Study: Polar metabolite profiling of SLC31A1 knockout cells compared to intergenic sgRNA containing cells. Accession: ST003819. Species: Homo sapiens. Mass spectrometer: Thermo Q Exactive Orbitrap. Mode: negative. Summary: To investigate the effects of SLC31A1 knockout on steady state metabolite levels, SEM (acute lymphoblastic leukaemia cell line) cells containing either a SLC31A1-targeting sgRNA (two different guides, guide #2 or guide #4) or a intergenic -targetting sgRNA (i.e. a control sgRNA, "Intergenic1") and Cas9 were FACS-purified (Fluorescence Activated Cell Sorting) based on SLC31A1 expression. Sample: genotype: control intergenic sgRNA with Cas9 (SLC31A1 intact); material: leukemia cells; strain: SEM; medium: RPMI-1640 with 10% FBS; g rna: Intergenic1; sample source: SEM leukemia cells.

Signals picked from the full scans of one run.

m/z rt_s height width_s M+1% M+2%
136.994 684 4.3e5 35 - -
277.020 684 4.1e5 12 - -
218.031 684 3.6e5 8 - -
255.015 684 2.9e5 14 - -
198.060 684 2.5e5 45 - -
135.038 684 2.3e5 12 - -
203.067 684 2.2e5 17 - -
198.041 684 2.1e5 29 - -
105.016 684 1.8e5 12 - -
267.015 684 1.7e5 18 - -
247.046 685 1.9e6 12 7 -
242.031 685 8.2e5 12 - -
483.043 685 6.7e5 12 - -
270.025 685 6.2e5 13 - -
349.041 685 2.2e5 15 - -
231.051 685 2.1e5 16 - -
493.064 685 1.9e5 14 - -
267.036 686 1.7e6 12 8 16
303.083 686 1.0e6 10 13 -
154.003 686 2.6e5 40 - -
301.057 686 1.7e5 17 - -
363.057 688 1.6e6 12 14 -
329.051 688 7.8e5 10 - -
285.073 688 6.0e5 9 - -
432.091 688 3.5e5 17 - -
241.012 688 3.3e5 10 - -
184.986 688 1.8e5 16 - -
305.051 689 1.9e6 32 - -
465.033 689 1.2e6 9 21 -
423.077 689 7.4e5 27 24 -
197.977 689 6.0e5 9 - -
125.024 689 5.3e5 16 - -
557.081 689 4.4e5 9 - -
153.990 689 2.9e5 23 - -
521.059 689 2.6e5 21 - -
381.068 689 1.9e5 28 - -
261.948 690 1.3e6 23 - -
134.047 690 4.0e5 25 - -
177.040 690 3.4e5 13 - -
464.036 690 3.0e5 13 - -
337.041 690 2.3e5 16 - -
139.040 690 2.0e5 57 - -
385.099 691 2.5e5 12 - -
155.035 691 1.7e5 31 - -
304.996 692 1.5e6 12 13 -
446.954 692 1.0e6 15 19 -
303.999 692 4.1e5 12 - -
377.017 692 4.0e5 6 - -
357.047 692 3.0e5 24 - -
421.042 692 2.7e5 16 - -
219.032 693 5.0e5 16 - -
118.963 693 5.0e5 7 - -
360.057 693 3.0e5 12 - -
319.012 693 2.5e5 9 - -
258.025 693 2.1e5 30 - -
201.021 693 1.8e5 10 - -
218.035 693 1.7e5 6 - -
368.977 694 2.1e6 15 11 -
118.994 694 1.6e6 7 - -
206.031 694 8.1e5 14 - -
118.993 694 6.4e5 8 - -
366.068 694 4.5e5 23 - -
118.989 694 3.0e5 7 - -
100.008 694 2.5e5 6 - -
391.033 694 2.4e5 13 - -
333.026 694 2.4e5 8 - -
199.170 694 1.8e5 322 - -
290.020 696 1.0e6 15 - -
470.972 696 6.3e5 9 - -
202.004 696 6.0e5 9 - -
252.947 696 4.5e5 8 - -
218.960 696 3.5e5 8 - -
154.996 696 2.4e5 25 - -
116.035 696 1.9e5 15 - -
203.001 697 2.5e6 9 7 -
159.011 697 2.1e6 9 - -
262.950 697 1.9e6 8 - -
350.966 697 1.3e6 9 16 -
101.005 697 9.8e5 10 - -
236.971 697 7.7e5 12 - -
134.975 697 7.2e5 10 - -
334.022 697 7.1e5 12 - -
144.995 697 6.2e5 7 - -
382.956 697 3.1e5 7 - -
260.986 697 2.4e5 9 - -
174.970 697 2.4e5 6 - -
371.539 697 1.9e5 13 - -
362.073 697 1.7e5 25 - -
270.958 698 7.5e5 10 - -
314.948 698 6.0e5 12 - -
276.004 698 3.7e5 8 - -
140.981 698 3.1e5 14 - -
404.938 698 3.1e5 6 - -
744.087 698 2.5e5 10 - -
178.982 698 2.1e5 12 - -
74.001 698 2.1e5 10 - -
277.001 699 1.2e6 9 - -
119.034 699 6.8e5 13 - -
158.014 699 5.1e5 10 - -
119.004 699 5.0e5 12 - -
116.983 699 3.7e5 17 - -
436.915 699 3.1e5 13 - -
335.072 700 8.5e5 14 17 -
239.004 700 3.2e5 27 - -
306.047 700 2.5e5 22 - -
127.999 700 2.0e5 43 - -
262.025 701 8.4e5 16 - -
201.004 703 1.2e6 12 - -
88.988 703 8.2e5 10 - -
397.964 704 2.3e5 58 - -
245.030 705 8.7e5 18 - -
365.017 705 5.3e5 21 - -
351.057 705 3.9e5 14 - -
293.032 705 3.3e5 9 - -
265.056 705 3.2e5 8 - -
364.033 705 1.8e5 6 - -
346.050 705 1.7e5 12 - -
300.036 706 8.0e5 10 - -
197.979 706 5.4e5 7 - -
212.020 706 4.1e5 13 - -
292.067 706 3.1e5 14 - -
352.982 706 3.1e5 10 - -
304.068 706 2.0e5 8 - -
460.900 706 2.0e5 10 - -
261.966 706 1.7e5 10 - -
424.041 707 2.2e6 7 - -
336.026 707 1.3e6 8 - -
87.009 707 1.1e6 6 - -
343.031 707 6.1e5 10 - -
394.031 707 4.3e5 8 - -
290.051 707 3.4e5 8 - -
272.041 707 3.1e5 8 - -
440.998 707 2.6e5 9 - -
439.034 707 2.4e5 12 - -
228.051 707 2.2e5 30 - -
197.999 707 2.1e5 15 - -
367.051 707 2.1e5 12 - -
198.004 707 2.0e5 14 - -
370.993 707 1.8e5 8 - -
381.048 708 1.8e6 7 15 -
313.004 708 1.7e6 8 9 -
395.027 708 1.6e6 8 13 -
267.036 708 1.0e6 12 - -
345.046 708 9.5e5 13 - -
353.053 708 4.4e5 8 - -
335.062 708 3.7e5 14 - -
125.002 708 3.6e5 106 - -
390.981 708 3.5e5 7 - -
252.999 708 3.2e5 14 - -
278.052 708 3.1e5 14 - -
417.052 708 2.6e5 6 - -
319.031 708 2.4e5 16 - -
348.057 708 2.4e5 13 - -
448.970 708 2.4e5 8 - -
189.004 708 2.0e5 13 - -
450.088 708 1.8e5 22 - -
397.043 709 2.2e6 8 19 -
426.057 709 2.2e6 7 - -
251.041 709 7.4e5 9 - -
367.033 709 6.4e5 8 - -
441.050 709 5.6e5 9 - -
396.047 709 5.5e5 8 - -
276.072 709 5.5e5 9 - -
312.007 709 4.8e5 8 - -
364.052 709 4.2e5 17 21 -
380.052 709 4.2e5 8 - -
497.059 709 3.8e5 7 - -
465.069 709 3.2e5 29 - -
383.064 709 2.3e5 7 - -
477.069 709 2.1e5 8 - -
366.036 709 1.8e5 6 - -
237.999 709 1.8e5 8 - -
100.988 711 1.6e6 12 - -
88.984 711 9.0e5 7 - -
250.950 711 7.8e5 22 - -
443.013 711 7.8e5 8 19 -
338.966 711 5.6e5 21 - -
140.983 711 2.8e5 12 - -
539.001 711 2.4e5 6 - -
303.999 712 1.5e6 8 - -
261.006 712 8.3e5 16 - -
416.943 712 6.4e5 7 - -
161.026 712 5.4e5 13 - -
320.956 712 4.9e5 7 - -
244.014 712 4.1e5 6 - -
173.009 712 3.3e5 10 - -
308.062 712 2.5e5 10 - -
191.037 712 2.3e5 15 - -
233.011 713 2.3e6 17 - -
418.959 713 2.3e6 14 16 -
328.928 713 1.3e6 19 - -
245.011 713 1.2e6 10 - -
262.025 713 7.4e5 13 - -
232.015 713 7.2e5 13 - -
392.977 713 6.3e5 6 - -
235.027 713 6.1e5 13 - -
292.960 713 4.6e5 10 - -
310.971 713 4.2e5 14 - -
124.004 713 3.0e5 9 - -
228.929 713 2.7e5 14 - -
260.010 713 2.7e5 8 - -
377.017 713 2.5e5 10 - -
292.924 713 2.1e5 8 - -
410.951 713 1.8e5 7 - -
75.009 714 1.5e6 7 - -
128.968 714 1.0e6 14 16 -
340.982 714 9.5e5 14 - -
276.004 714 8.0e5 12 - -
388.949 714 7.2e5 15 - -
173.026 714 2.3e5 9 - -
651.076 714 2.3e5 8 - -
234.030 714 2.1e5 7 - -
132.995 715 2.5e6 12 - -
204.980 715 2.1e6 13 - -
290.948 715 1.8e6 9 15 14
149.954 715 1.6e6 13 - -
131.999 715 5.1e5 12 - -
298.935 715 3.2e5 10 - -
186.969 715 2.4e5 13 - -
306.925 715 2.3e5 8 - -
490.943 715 1.9e5 12 - -
200.953 716 6.5e5 9 - -
114.984 716 3.3e5 12 - -
156.944 716 2.8e5 13 - -
410.990 716 2.7e5 8 - -
144.945 716 2.5e5 12 - -
136.936 716 2.4e5 15 - -
516.940 716 2.0e5 9 - -
588.075 716 1.8e5 10 - -
336.057 718 6.4e5 35 - -
202.941 718 4.7e5 12 - -
220.931 718 4.2e5 10 - -
113.024 718 3.6e5 21 - -
278.004 718 3.1e5 10 - -
205.016 718 2.3e5 9 - -
216.980 718 2.3e5 15 - -
130.965 718 1.9e5 13 - -
321.008 718 1.7e5 23 - -
203.983 719 5.8e5 10 - -
227.931 719 4.4e5 13 - -
155.947 719 4.4e5 12 - -
110.970 719 4.0e5 20 - -
158.009 719 3.5e5 13 - -
617.155 720 5.4e5 12 - -
301.913 720 1.8e5 8 - -
236.041 721 3.2e5 12 - -
278.015 721 2.2e5 15 - -
284.937 721 1.8e5 15 - -
594.926 722 5.3e5 12 34 -
362.993 722 2.8e5 87 - -
232.925 722 1.8e5 20 - -
75.009 723 1.2e6 35 - -
242.031 723 4.5e5 17 - -
209.976 723 2.7e5 17 - -
402.995 723 2.7e5 15 - -
334.022 723 2.5e5 10 - -
115.004 725 1.5e6 12 - -
200.965 725 4.3e5 20 - -
89.011 725 4.3e5 7 - -
504.929 726 4.2e5 15 23 -
251.962 726 2.2e5 15 - -
565.086 726 2.1e5 16 - -
282.957 726 2.0e5 14 - -
210.972 727 1.2e6 20 - -
287.953 727 3.8e5 16 - -
494.079 727 1.7e5 24 - -
276.036 728 1.8e6 15 10 -
270.939 728 5.9e5 15 - -
366.927 728 3.1e5 16 - -
363.093 728 3.0e5 9 - -
185.009 728 2.9e5 20 - -
348.917 728 1.8e5 9 - -
288.949 729 1.3e6 35 - -
442.017 729 3.0e5 15 - -
320.062 729 2.7e5 12 - -
241.994 729 2.1e5 16 - -
439.053 729 1.9e5 19 - -
305.051 730 1.1e6 22 14 -
251.041 730 6.9e5 16 - -
287.041 730 5.4e5 56 - -
282.993 730 4.5e5 36 - -
227.020 730 4.3e5 29 - -
197.912 730 2.6e5 15 - -
425.094 730 2.2e5 15 - -
353.053 730 2.1e5 13 - -
197.973 730 2.1e5 16 - -
304.039 730 2.0e5 15 - -
313.004 731 1.7e6 54 - -
380.084 731 9.4e5 12 16 -
96.960 731 9.1e5 5 - -
231.015 731 5.2e5 26 - -
336.094 731 3.8e5 10 - -
231.051 731 3.3e5 13 - -
288.036 731 3.1e5 24 - -
246.062 731 2.8e5 16 - -
297.046 731 1.7e5 27 - -
140.983 733 8.3e5 12 - -
99.009 733 8.0e5 13 - -
170.994 733 3.4e5 12 - -
243.051 733 2.9e5 15 - -
292.067 733 2.6e5 13 - -
477.069 733 2.4e5 16 - -
304.982 733 2.4e5 8 - -
423.022 733 2.3e5 27 - -
264.036 733 1.8e5 13 - -
318.047 734 2.2e6 13 13 -
351.038 734 1.2e6 12 11 -
287.004 734 4.9e5 12 - -
338.989 734 4.4e5 15 - -
262.057 734 3.3e5 16 - -
235.010 734 2.9e5 12 - -
350.042 734 2.8e5 12 - -
196.025 734 2.7e5 17 - -
295.031 734 1.7e5 15 - -
274.057 735 8.5e5 13 11 -
131.035 735 8.0e5 12 - -
214.036 735 7.1e5 10 - -
198.061 735 3.3e5 6 - -
153.990 735 3.0e5 14 - -
212.020 735 2.6e5 27 - -
186.005 735 2.3e5 20 - -
189.040 735 2.1e5 10 - -
170.010 735 2.1e5 52 - -
379.069 735 2.0e5 14 - -
447.078 735 1.8e5 55 - -
215.020 736 9.9e5 14 12 -
197.977 736 6.5e5 21 - -
365.073 736 2.0e5 40 - -
115.076 736 2.0e5 17 - -
164.983 736 2.0e5 14 - -
124.988 736 2.0e5 19 - -
409.043 736 1.8e5 31 - -
174.041 737 7.8e5 13 - -
173.009 738 1.9e6 13 - -
198.004 738 7.5e5 17 12 -
335.062 738 4.0e5 33 - -
203.020 740 2.2e6 13 9 -
272.041 740 1.4e6 13 14 -
154.014 740 9.4e5 19 - -
234.025 740 5.2e5 13 - -
278.052 740 3.2e5 15 - -
184.025 740 2.8e5 59 - -
400.949 740 2.6e5 14 - -
111.009 741 2.0e6 14 8 -
481.977 741 1.6e6 13 10 -
247.046 741 3.8e5 47 - -
270.010 741 3.1e5 10 - -
263.041 742 7.4e5 15 - -
419.064 742 3.1e5 37 - -
251.470 742 3.0e5 16 - -
351.057 742 2.8e5 91 - -
160.062 742 2.5e5 12 - -
259.009 742 2.5e5 23 - -
139.004 742 2.3e5 22 - -
265.056 742 1.7e5 37 - -
271.009 743 2.2e6 15 12 -
311.004 743 1.1e6 16 - -
294.993 743 4.8e5 15 - -
187.025 743 3.4e5 29 - -
372.971 743 2.9e5 17 - -
506.083 743 2.4e5 15 - -
228.015 743 2.0e5 14 - -
313.019 744 4.0e5 22 - -
359.062 744 3.0e5 27 - -
435.058 744 2.1e5 15 - -
503.946 744 1.8e5 13 - -
244.046 745 2.3e6 12 9 -
235.046 745 1.4e6 12 10 -
175.025 745 8.6e5 23 - -
157.014 745 3.7e5 15 - -
271.046 745 2.0e5 49 - -
507.079 747 7.3e5 17 25 -
353.073 747 4.8e5 20 - -
366.068 747 4.5e5 14 - -
423.078 747 2.7e5 50 - -
392.064 747 2.2e5 10 - -
309.992 747 1.8e5 10 - -
396.971 747 1.7e5 16 - -
205.035 748 2.0e6 15 9 -
315.036 748 8.3e5 40 - -
101.024 748 7.6e5 15 - -
267.036 748 5.7e5 28 - -
226.036 748 2.7e5 13 - -
329.063 748 1.8e5 16 - -
182.009 749 1.7e6 17 9 -
310.988 749 6.0e5 13 - -
312.008 749 5.1e5 50 - -
388.966 749 2.7e5 13 - -
72.993 749 2.7e5 16 - -
375.057 750 6.9e5 24 - -
277.020 750 6.3e5 22 - -
210.005 750 3.3e5 10 - -
168.984 750 3.2e5 65 - -
183.030 750 2.1e5 52 - -
302.052 751 3.2e5 17 - -
289.056 751 1.9e5 35 - -
110.025 752 4.1e5 30 - -
155.035 752 3.0e5 16 - -
341.051 752 1.9e5 37 - -
277.056 752 1.7e5 26 - -
